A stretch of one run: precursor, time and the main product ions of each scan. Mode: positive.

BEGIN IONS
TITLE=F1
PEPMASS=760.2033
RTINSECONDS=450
223.0474 53
224.0483 12
225.0277 21
281.0379 15
284.9974 21
299.0506 65
300.0508 15
355.0612 100
356.0622 30
357.0601 21
359.0210 22
371.0938 29
372.0927 13
429.0847 18
END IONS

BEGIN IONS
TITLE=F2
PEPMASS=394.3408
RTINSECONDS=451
105.0422 1
130.1314 3
134.0721 18
237.0921 2
247.1486 2
322.2453 6
323.2485 6
333.1203 1
333.1913 1
340.3448 3
355.2386 1
392.2320 2
392.3039 2
394.3402 100
END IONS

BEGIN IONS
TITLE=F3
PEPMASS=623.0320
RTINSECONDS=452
289.9319 7
331.9431 12
351.9505 8
393.9636 18
413.9714 13
415.9664 11
455.9825 17
457.9797 5
475.9904 17
477.9855 32
540.0044 89
541.0049 9
558.0151 27
623.0314 100
END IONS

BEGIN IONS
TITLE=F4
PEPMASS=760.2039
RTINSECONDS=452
223.0473 60
224.0480 11
225.0262 21
281.0392 18
284.9977 22
297.0709 12
299.0504 62
300.0526 15
355.0616 100
356.0630 31
357.0605 21
359.0214 19
371.0942 28
429.0816 19
END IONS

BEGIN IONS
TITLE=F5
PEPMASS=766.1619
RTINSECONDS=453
223.0471 12
224.0472 6
225.0433 10
299.0499 11
300.0533 16
301.0508 13
302.0507 6
355.0604 10
356.0623 12
357.0594 21
358.0580 14
373.0915 7
374.0927 7
766.1584 100
END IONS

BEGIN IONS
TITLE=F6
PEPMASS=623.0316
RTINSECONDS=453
289.9312 8
331.9440 14
351.9514 10
393.9645 27
413.9714 13
415.9662 12
455.9827 17
457.9770 8
475.9910 21
477.9867 35
540.0043 100
541.0071 12
558.0145 30
623.0306 99
END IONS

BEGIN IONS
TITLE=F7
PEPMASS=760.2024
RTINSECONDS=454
223.0475 55
224.0502 14
225.0266 26
281.0383 20
284.9976 22
299.0511 67
300.0524 18
355.0611 100
356.0609 33
357.0583 23
359.0215 20
371.0933 28
372.0927 13
429.0836 12
END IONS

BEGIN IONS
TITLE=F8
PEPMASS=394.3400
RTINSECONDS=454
95.0557 1
134.0725 15
135.0752 3
148.9975 1
193.0643 2
253.0942 2
322.2461 2
323.2505 3
324.2545 2
335.1698 2
340.3500 3
375.2096 1
392.2358 1
394.3413 100
END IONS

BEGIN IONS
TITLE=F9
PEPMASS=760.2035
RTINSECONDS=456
223.0475 50
225.0274 25
284.9961 27
299.0514 62
300.0512 30
355.0618 100
356.0617 39
357.0578 33
359.0183 16
371.0942 30
429.0855 20
725.5120 16
757.5449 20
758.6792 16
END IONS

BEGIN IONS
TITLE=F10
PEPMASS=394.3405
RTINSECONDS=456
130.1349 1
134.0721 11
158.9390 1
179.0465 1
237.0942 2
277.1282 1
284.2860 1
322.2347 2
323.2473 3
335.1767 2
340.3480 3
392.2473 1
392.3263 2
394.3411 100
END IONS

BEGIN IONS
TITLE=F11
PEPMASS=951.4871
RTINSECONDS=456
611.1647 59
612.1597 21
613.1611 49
614.1663 17
615.1655 7
670.1796 39
671.1846 100
672.1868 53
673.1840 98
674.1841 28
870.5754 11
871.5663 8
949.4872 72
951.4868 81
END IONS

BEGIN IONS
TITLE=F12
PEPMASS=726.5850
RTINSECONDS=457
430.3409 5
476.3862 5
544.4485 5
582.4266 16
583.4313 6
685.4331 13
686.4429 8
694.5557 19
695.5614 10
723.4961 100
723.6045 37
724.5011 70
724.6025 33
726.5837 48
END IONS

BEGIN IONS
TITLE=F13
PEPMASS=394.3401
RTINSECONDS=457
105.0411 1
134.0720 13
195.0786 2
209.0616 2
223.0738 1
291.1476 1
322.2459 2
323.2460 3
336.1797 1
337.1583 1
340.3453 2
355.2362 2
392.3206 1
394.3410 100
END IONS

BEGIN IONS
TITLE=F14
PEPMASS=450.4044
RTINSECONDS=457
105.0418 6
123.0538 6
179.0877 9
187.0158 12
195.0805 8
223.0780 7
265.0876 6
277.1269 8
347.2115 6
378.3101 7
391.2397 7
448.3020 9
448.3969 6
450.4037 100
END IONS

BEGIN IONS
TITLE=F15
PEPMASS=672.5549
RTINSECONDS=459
283.2528 5
284.2557 4
290.2337 100
291.2373 21
311.2826 4
312.2863 5
394.2499 46
395.2535 11
603.4341 4
651.5532 4
669.5641 10
670.5728 7
670.6456 9
672.5517 17
END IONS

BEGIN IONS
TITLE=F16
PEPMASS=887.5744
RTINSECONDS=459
531.2348 7
551.2681 10
552.2703 6
559.2344 8
591.2599 100
592.2646 34
593.2662 14
608.2635 10
609.2703 51
610.2744 23
613.2652 27
869.5574 11
870.5739 9
887.5728 21
END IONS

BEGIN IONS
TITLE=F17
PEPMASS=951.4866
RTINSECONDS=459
592.2653 8
611.1678 67
612.1735 27
613.1653 62
614.1689 28
670.1778 40
671.1855 100
672.1850 77
673.1858 89
674.1890 42
870.5663 17
871.5804 6
949.4860 87
951.4880 94
END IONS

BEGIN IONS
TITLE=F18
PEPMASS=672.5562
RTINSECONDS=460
150.0171 5
283.2491 9
284.2592 6
290.2343 100
291.2383 25
311.2862 9
312.2858 5
394.2493 41
395.2516 15
651.5575 8
669.5692 18
670.5720 11
670.6461 14
672.5555 13
END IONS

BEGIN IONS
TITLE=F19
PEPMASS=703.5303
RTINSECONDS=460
355.0580 2
563.4090 2
613.5908 6
629.4515 3
630.4612 3
641.4951 9
643.5022 3
700.6044 5
700.6959 7
701.4438 5
701.5129 14
701.6140 4
701.6913 4
703.5291 100
END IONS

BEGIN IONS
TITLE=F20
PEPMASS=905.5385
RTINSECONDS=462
567.2150 51
568.2164 18
569.2145 20
570.2152 5
626.2282 35
627.2368 100
628.2371 49
629.2357 35
630.2379 10
905.5388 65
END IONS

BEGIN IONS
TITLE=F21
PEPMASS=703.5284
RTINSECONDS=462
123.0159 3
299.0526 2
355.0623 5
613.5894 6
614.5977 2
641.4905 9
642.5017 3
700.4517 2
700.5861 3
700.6886 9
701.5129 10
701.6023 4
701.6827 4
703.5303 100
END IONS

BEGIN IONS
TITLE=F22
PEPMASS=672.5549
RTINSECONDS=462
116.0253 6
283.2531 6
284.2550 4
290.2338 100
291.2377 16
394.2497 41
395.2550 7
585.5583 5
651.5618 7
669.5751 18
670.5725 6
670.6413 8
672.5565 15
END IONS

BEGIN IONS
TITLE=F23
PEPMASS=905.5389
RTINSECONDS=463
567.2150 50
568.2178 18
569.2129 19
570.2159 6
626.2301 32
627.2358 100
628.2382 42
629.2355 35
630.2377 11
905.5374 66
END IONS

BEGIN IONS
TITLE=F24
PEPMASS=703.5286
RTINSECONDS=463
355.0622 3
613.5958 2
614.5986 2
641.4900 5
642.4929 4
700.5482 3
700.5797 3
700.6957 7
701.3840 2
701.4521 3
701.5121 12
701.6025 4
701.6994 4
703.5299 100
END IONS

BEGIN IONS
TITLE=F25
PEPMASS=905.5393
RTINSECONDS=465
567.2150 47
568.2196 18
569.2133 18
570.2159 5
626.2306 31
627.2369 100
628.2388 46
629.2357 35
630.2378 11
905.5385 69
END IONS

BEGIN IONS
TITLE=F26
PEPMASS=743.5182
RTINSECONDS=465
667.4725 39
668.4749 14
685.4831 15
686.4860 8
695.5374 15
696.5461 5
725.5021 15
726.5091 11
740.7233 9
741.5198 11
741.5884 5
741.6713 7
741.7320 9
743.5099 100
END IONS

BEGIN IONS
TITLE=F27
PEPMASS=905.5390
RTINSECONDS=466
567.2151 48
568.2172 19
569.2131 17
570.2165 5
626.2292 32
627.2367 100
628.2366 40
629.2344 33
630.2378 10
905.5401 62
END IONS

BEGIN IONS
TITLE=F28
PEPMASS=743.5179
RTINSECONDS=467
599.4023 8
667.4698 49
668.4731 21
669.4763 7
685.4775 17
686.4760 8
695.5368 13
696.5381 8
725.4993 18
726.5063 16
740.7320 10
741.5062 12
741.7299 8
743.5096 100
END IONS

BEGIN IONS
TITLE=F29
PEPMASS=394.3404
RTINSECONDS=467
134.0717 14
135.0757 1
167.9730 24
169.9677 3
195.0822 1
251.1140 1
277.1287 2
307.1444 1
322.2507 3
323.2473 4
392.2367 5
392.3228 1
394.3403 100
END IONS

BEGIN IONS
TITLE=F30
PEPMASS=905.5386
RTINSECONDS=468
567.2147 46
568.2185 17
569.2146 17
570.2145 5
626.2294 31
627.2370 100
628.2383 44
629.2363 34
630.2373 9
905.5382 61
END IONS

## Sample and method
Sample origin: Lyngbya sp.
Acquired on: impact HD
This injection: setting: Papua New Guinea; latitude and longitude as deposited: 4.27 S, 152.34 E; material: cyanobacterial biomass; extract: dichloromethane-methanol (2:1); shrimp association: shrimp
Study: Moorena bouillonii extracts
Accession: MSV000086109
